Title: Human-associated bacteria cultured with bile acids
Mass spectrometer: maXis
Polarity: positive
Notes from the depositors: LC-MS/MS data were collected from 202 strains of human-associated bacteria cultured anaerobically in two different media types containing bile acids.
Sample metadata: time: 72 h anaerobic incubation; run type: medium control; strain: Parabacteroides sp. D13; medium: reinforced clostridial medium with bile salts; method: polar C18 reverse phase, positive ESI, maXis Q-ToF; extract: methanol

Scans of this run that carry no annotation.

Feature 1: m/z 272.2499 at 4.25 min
-----
1) 84.9423 17%
2) 85.0828 16%
3) 86.0420 19%
4) 88.0567 99%
5) 100.0566 33%
6) 101.9225 10%
7) 102.0727 31%
8) 106.0687 55%
9) 107.0688 11%
10) 110.0551 11%
11) 113.0911 10%
12) 115.0682 9%
13) 156.9134 11%
14) 157.8913 12%
15) 158.9137 13%
16) 179.0070 10%
17) 212.2267 12%
18) 224.9288 11%
19) 230.2349 9%
20) 254.2370 50%
21) 256.2538 100%
22) 266.9980 9%
-----

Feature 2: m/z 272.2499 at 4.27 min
-----
1) 86.0415 13%
2) 88.0573 27%
3) 100.0544 9%
4) 102.0722 7%
5) 106.0695 15%
6) 107.0306 8%
7) 107.9561 5%
8) 110.0729 5%
9) 135.0889 6%
10) 140.9036 6%
11) 155.0673 6%
12) 210.9078 6%
13) 214.0968 6%
14) 221.0677 5%
15) 224.2287 6%
16) 230.2384 6%
17) 234.9711 6%
18) 237.0855 5%
19) 254.2368 100%
20) 255.2391 13%
21) 256.2554 11%
22) 272.2523 8%
-----

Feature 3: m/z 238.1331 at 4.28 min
-----
1) 83.0518 12%
2) 84.9401 12%
3) 93.0500 5%
4) 94.0211 6%
5) 105.0521 6%
6) 109.0433 7%
7) 109.0863 6%
8) 136.0956 7%
9) 137.1012 16%
10) 138.0881 9%
11) 149.0646 6%
12) 156.9230 5%
13) 168.0776 7%
14) 176.9223 7%
15) 178.1093 100%
16) 179.1111 14%
17) 179.9532 6%
18) 184.8604 9%
19) 194.9006 7%
20) 194.9313 10%
21) 226.9712 10%
22) 238.1349 37%
-----

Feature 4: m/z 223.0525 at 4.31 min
-----
1) 84.9389 25%
2) 86.9416 16%
3) 101.9318 23%
4) 119.0316 24%
5) 122.9783 34%
6) 124.9563 17%
7) 127.0600 21%
8) 135.0268 62%
9) 136.9152 30%
10) 149.0334 24%
11) 155.9566 21%
12) 176.9671 13%
13) 193.1560 22%
14) 207.0223 100%
15) 208.0212 80%
16) 209.0091 47%
17) 212.9012 22%
-----

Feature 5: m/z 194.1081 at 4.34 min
-----
1) 84.0254 6%
2) 84.9371 5%
3) 91.0346 14%
4) 93.0523 7%
5) 96.0633 6%
6) 96.9168 5%
7) 98.0401 4%
8) 102.9541 9%
9) 107.0304 100%
10) 108.0331 4%
11) 108.8824 6%
12) 110.0826 10%
13) 117.0177 7%
14) 125.0909 8%
15) 135.0295 89%
16) 135.0800 6%
17) 136.0344 19%
18) 160.9058 6%
19) 164.9539 7%
20) 170.9497 8%
-----

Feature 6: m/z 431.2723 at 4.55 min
-----
1) 86.0760 5%
2) 90.9572 7%
3) 138.9907 5%
4) 158.9523 10%
5) 164.9137 7%
6) 188.9009 5%
7) 199.0060 4%
8) 206.9188 4%
9) 207.1265 4%
10) 214.9072 5%
11) 251.1305 5%
12) 262.8931 5%
13) 314.8716 4%
14) 322.8251 4%
15) 322.9662 4%
16) 339.9609 5%
17) 362.9724 4%
18) 367.8951 5%
19) 378.3727 5%
20) 395.8835 5%
21) 429.2582 5%
22) 431.2728 100%
-----

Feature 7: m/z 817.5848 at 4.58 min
-----
1) 337.2453 5%
2) 355.2569 100%
3) 356.2600 27%
4) 373.2679 49%
5) 374.2704 13%
-----

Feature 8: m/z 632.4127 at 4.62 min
-----
1) 355.2567 100%
2) 356.2601 27%
3) 357.2627 4%
4) 373.2677 27%
5) 374.2729 7%
6) 431.2723 27%
7) 432.2767 6%
8) 447.2373 16%
9) 465.2478 22%
10) 466.2532 4%
11) 483.2659 5%
-----

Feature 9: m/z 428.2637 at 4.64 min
-----
1) 245.1449 7%
2) 355.2568 100%
3) 356.2598 27%
4) 357.2627 4%
5) 373.2667 5%
6) 411.2167 5%
-----

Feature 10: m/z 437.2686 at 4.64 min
-----
1) 131.0728 5%
2) 147.0986 5%
3) 159.1047 5%
4) 199.1410 5%
5) 205.1068 5%
6) 227.1319 6%
7) 227.1693 13%
8) 245.1434 12%
9) 246.1854 6%
10) 255.1440 7%
11) 261.1681 5%
12) 354.9497 6%
13) 355.1158 6%
14) 355.2548 100%
15) 356.2594 25%
16) 381.2151 5%
17) 407.1651 6%
18) 409.1779 21%
19) 423.1544 6%
20) 427.1949 22%
21) 428.1870 9%
22) 434.2864 44%
-----

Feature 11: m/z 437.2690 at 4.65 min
-----
1) 147.1039 16%
2) 160.1117 7%
3) 167.0922 12%
4) 208.1237 6%
5) 237.0286 6%
6) 261.1782 8%
7) 277.1798 6%
8) 335.1454 9%
9) 355.2579 100%
10) 356.2642 22%
11) 357.2637 8%
12) 373.2652 7%
13) 404.1898 7%
14) 407.1482 10%
15) 407.1820 12%
16) 409.1803 24%
17) 410.1678 11%
18) 425.1739 8%
19) 427.1933 25%
20) 428.1771 9%
21) 434.2776 35%
22) 435.2133 11%
-----

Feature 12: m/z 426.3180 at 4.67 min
-----
1) 159.1015 6%
2) 185.1212 7%
3) 199.1350 8%
4) 213.1517 10%
5) 227.1702 6%
6) 245.1444 8%
7) 273.1772 4%
8) 337.2490 5%
9) 355.2575 100%
10) 356.2608 23%
11) 357.2639 4%
12) 393.2076 10%
13) 411.2167 17%
14) 412.2195 5%
-----

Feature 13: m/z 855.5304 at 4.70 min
-----
1) 355.2465 5%
2) 356.2472 4%
3) 373.2674 6%
4) 431.2718 24%
5) 433.2810 4%
6) 447.2471 29%
7) 448.2469 4%
8) 449.2526 4%
9) 453.2530 9%
10) 465.2470 6%
11) 466.2473 4%
12) 491.2780 3%
13) 577.8090 4%
14) 627.3148 4%
15) 644.3967 3%
16) 651.3699 5%
17) 651.8818 4%
18) 746.0692 3%
19) 787.5266 5%
20) 839.5773 4%
21) 841.5527 4%
22) 855.5275 100%
-----

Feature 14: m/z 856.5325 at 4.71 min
-----
1) 143.1150 6%
2) 355.2549 10%
3) 431.2775 14%
4) 447.1914 7%
5) 447.2401 66%
6) 448.2475 18%
7) 453.2548 100%
8) 454.2558 20%
9) 465.2469 96%
10) 466.2500 29%
11) 467.2181 7%
12) 483.2612 19%
13) 484.2664 11%
14) 580.8419 8%
15) 606.3735 7%
16) 642.8768 6%
17) 704.0320 6%
18) 732.1974 7%
19) 789.4999 7%
20) 813.4264 7%
21) 837.5482 7%
22) 856.5332 68%
-----

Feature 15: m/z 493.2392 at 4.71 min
-----
1) 339.2403 6%
2) 393.2051 7%
3) 411.2232 14%
4) 429.2241 35%
5) 430.2300 8%
6) 431.2743 48%
7) 432.2732 15%
8) 438.2235 7%
9) 447.2364 80%
10) 448.2396 24%
11) 449.2431 7%
12) 449.2790 8%
13) 453.2522 6%
14) 455.2638 5%
15) 456.2346 7%
16) 465.1884 5%
17) 465.2475 100%
18) 466.2532 15%
19) 467.2539 8%
20) 483.2610 43%
21) 484.2718 10%
-----

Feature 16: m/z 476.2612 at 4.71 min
-----
1) 134.0834 5%
2) 161.1169 5%
3) 213.1465 5%
4) 231.1215 5%
5) 247.1699 6%
6) 313.2213 5%
7) 355.2551 100%
8) 356.2550 43%
9) 356.9493 5%
10) 357.2523 6%
11) 373.2686 10%
12) 413.2598 8%
13) 431.2758 11%
14) 432.2715 48%
15) 433.2772 11%
16) 447.2382 43%
17) 447.7484 5%
18) 448.2390 13%
19) 456.2369 7%
20) 465.2491 77%
21) 466.2572 24%
22) 469.2464 6%
-----

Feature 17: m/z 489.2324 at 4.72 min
-----
1) 80.9267 9%
2) 82.9249 17%
3) 130.0388 9%
4) 201.1531 9%
5) 230.1447 9%
6) 295.2299 11%
7) 313.2095 7%
8) 356.2595 10%
9) 411.2281 9%
10) 429.2251 34%
11) 431.2726 100%
12) 432.2749 9%
13) 433.2413 13%
14) 447.2388 59%
15) 448.2418 12%
16) 453.2503 29%
17) 454.2537 7%
18) 456.7474 10%
19) 465.2485 83%
20) 466.2476 14%
21) 483.2533 23%
22) 484.2596 11%
-----

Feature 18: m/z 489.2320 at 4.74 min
-----
1) 80.9270 45%
2) 82.9254 12%
3) 84.0380 11%
4) 183.0170 10%
5) 185.1238 20%
6) 251.1312 14%
7) 411.2209 38%
8) 421.2510 12%
9) 429.2259 37%
10) 431.2790 30%
11) 432.2629 18%
12) 433.2371 26%
13) 438.2382 11%
14) 447.2024 10%
15) 447.2402 100%
16) 453.2584 60%
17) 454.2539 36%
18) 456.2579 16%
19) 465.2476 92%
20) 466.2552 15%
21) 483.2545 31%
22) 484.2702 12%
-----

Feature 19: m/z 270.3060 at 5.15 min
-----
1) 84.9415 2%
2) 85.0821 6%
3) 88.9369 2%
4) 100.0212 3%
5) 100.0599 2%
6) 102.1121 7%
7) 108.0319 3%
8) 160.9136 3%
9) 173.0707 3%
10) 184.2012 4%
11) 186.2081 35%
12) 187.2075 4%
13) 188.9054 2%
14) 190.0855 3%
15) 196.0934 2%
16) 199.0234 2%
17) 213.0989 2%
18) 224.9539 2%
19) 254.2431 2%
20) 256.2607 2%
21) 261.8713 2%
22) 270.3057 100%
-----

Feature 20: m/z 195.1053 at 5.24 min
-----
1) 95.0289 7%
2) 107.0317 62%
3) 124.0936 7%
4) 134.9851 11%
5) 135.0293 100%
6) 136.0366 6%
7) 141.9912 8%
8) 149.0950 6%
9) 158.9137 9%
10) 179.9563 8%
11) 183.0564 7%
-----

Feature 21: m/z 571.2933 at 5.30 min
-----
1) 80.9270 8%
2) 90.9554 12%
3) 166.9476 8%
4) 198.1147 11%
5) 218.8951 11%
6) 230.9019 8%
7) 234.9477 8%
8) 254.9300 8%
9) 299.9260 8%
10) 308.9048 10%
11) 319.6749 12%
12) 322.8025 10%
13) 377.1671 11%
14) 400.8870 9%
15) 421.9587 9%
16) 437.1830 100%
17) 438.1979 29%
18) 443.9278 10%
19) 492.8114 8%
20) 508.8659 10%
21) 511.1645 8%
22) 512.7485 8%
-----

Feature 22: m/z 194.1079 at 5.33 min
-----
1) 77.0124 8%
2) 95.0297 10%
3) 107.0316 36%
4) 135.0280 100%
5) 136.0322 14%
6) 138.0716 11%
7) 154.0623 5%
8) 162.0649 6%
9) 178.0836 7%
-----

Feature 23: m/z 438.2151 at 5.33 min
-----
1) 113.0011 16%
2) 139.0633 15%
3) 220.9244 11%
4) 233.8993 15%
5) 274.9662 14%
6) 279.0756 18%
7) 303.1103 100%
8) 318.1559 16%
9) 321.1189 18%
10) 329.2443 13%
11) 332.9817 11%
12) 349.1996 9%
13) 360.8486 12%
14) 407.1785 8%
15) 429.3989 12%
16) 433.5310 10%
-----

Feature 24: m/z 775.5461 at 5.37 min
-----
1) 90.9559 11%
2) 158.9484 11%
3) 220.9235 4%
4) 221.2253 4%
5) 242.9177 5%
6) 368.8788 5%
7) 374.9096 4%
8) 386.8528 4%
9) 402.8738 5%
10) 437.1875 100%
11) 438.1936 33%
12) 439.1957 6%
13) 564.8342 5%
14) 600.6421 5%
15) 632.8180 4%
-----

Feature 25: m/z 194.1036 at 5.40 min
-----
1) 79.0354 7%
2) 85.0086 5%
3) 91.0347 7%
4) 105.0575 12%
5) 107.0302 36%
6) 112.0203 7%
7) 129.9700 4%
8) 135.0270 100%
9) 137.0795 6%
10) 148.0955 5%
11) 194.1050 16%
-----

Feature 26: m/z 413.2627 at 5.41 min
-----
1) 80.9322 9%
2) 91.0345 19%
3) 103.0318 8%
4) 107.0684 34%
5) 110.9595 10%
6) 119.0686 100%
7) 120.0730 21%
8) 128.9398 18%
9) 139.0174 6%
10) 194.9556 8%
11) 212.9902 8%
12) 228.1107 8%
13) 230.0297 7%
14) 230.9628 9%
15) 236.8745 9%
16) 288.9153 7%
17) 313.1845 7%
18) 317.1227 6%
19) 326.2987 8%
20) 330.9021 9%
21) 373.2521 8%
22) 413.2585 20%
-----

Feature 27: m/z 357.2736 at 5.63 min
-----
1) 81.0503 43%
2) 91.0339 34%
3) 93.0508 43%
4) 95.0665 61%
5) 101.0403 58%
6) 105.0531 31%
7) 107.0672 62%
8) 109.0834 75%
9) 121.0839 75%
10) 133.0859 91%
11) 135.1001 78%
12) 147.1008 60%
13) 149.1182 52%
14) 159.1031 36%
15) 161.1189 69%
16) 163.1327 46%
17) 175.1317 38%
18) 187.1379 38%
19) 195.1255 37%
20) 215.1702 100%
21) 261.1814 30%
22) 357.2712 87%
-----

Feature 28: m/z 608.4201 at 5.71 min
-----
1) 339.2617 4%
2) 357.2728 100%
3) 358.2755 24%
4) 394.2593 4%
5) 403.2647 6%
6) 431.2456 17%
7) 449.2544 25%
8) 450.2573 6%
9) 467.2649 16%
-----

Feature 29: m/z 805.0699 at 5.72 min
-----
1) 357.2732 4%
2) 415.2772 100%
3) 416.2806 22%
4) 433.2885 16%
-----

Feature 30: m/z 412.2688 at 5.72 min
-----
1) 95.0672 9%
2) 107.0676 6%
3) 109.0829 7%
4) 119.0660 5%
5) 121.0836 5%
6) 133.0861 5%
7) 135.0986 6%
8) 147.0980 6%
9) 161.1196 7%
10) 175.1348 13%
11) 189.1503 4%
12) 195.1275 7%
13) 201.1544 10%
14) 211.1395 5%
15) 221.1424 5%
16) 247.1566 13%
17) 261.1731 8%
18) 321.2487 5%
19) 339.2641 6%
20) 357.2728 100%
21) 358.2789 27%
22) 395.2215 7%
-----
